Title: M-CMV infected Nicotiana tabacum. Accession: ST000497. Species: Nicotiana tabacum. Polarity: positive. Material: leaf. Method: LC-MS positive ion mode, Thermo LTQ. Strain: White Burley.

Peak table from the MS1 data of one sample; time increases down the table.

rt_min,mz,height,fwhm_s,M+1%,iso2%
3.60,399.3,1.8e4,3,22,-
3.60,347.6,1.6e4,4,-,-
3.60,651.3,1.6e4,2,67,-
3.60,282.4,1.5e4,3,-,-
3.60,711.3,1.4e4,3,40,-
3.60,346.2,1.3e4,2,-,-
3.60,284.2,1.3e4,3,-,-
3.60,439.3,1.3e4,3,-,-
3.60,348.3,1.2e4,4,-,-
3.60,453.6,1.2e4,4,-,-
3.60,350.3,1.2e4,6,-,-
3.60,275.3,1.1e4,1,-,-
3.60,354.4,1.1e4,3,-,-
3.60,352.5,1.1e4,2,-,-
3.60,407.2,1.1e4,4,-,-
3.60,363.1,1.1e4,2,-,-
3.60,469.4,1.1e4,4,-,-
3.60,471.3,1.0e4,3,-,-
3.60,365.4,9.7e3,1,-,-
3.60,807.2,9.6e3,2,-,-
3.60,714.4,9.6e3,2,-,-
3.60,375.3,9.0e3,5,-,-
3.60,296.4,9.0e3,5,-,-
3.60,662.4,8.6e3,2,-,-
3.60,675.0,8.5e3,3,-,-
3.60,738.5,8.4e3,1,-,-
3.60,456.6,8.3e3,3,-,-
3.60,434.1,7.7e3,3,-,-
3.60,448.2,4.4e4,3,-,-
3.60,381.5,4.3e4,4,-,-
3.60,517.1,4.0e4,1,-,-
3.60,596.2,3.5e4,3,-,-
3.60,226.2,2.7e4,3,-,-
3.60,330.5,2.5e4,3,-,-
3.60,362.1,2.5e4,2,-,-
3.60,314.4,2.4e4,2,-,-
3.60,417.3,2.4e4,3,-,-
3.60,610.1,2.2e4,4,-,-
3.60,597.2,2.2e4,2,-,-
3.60,450.5,1.9e4,3,-,-
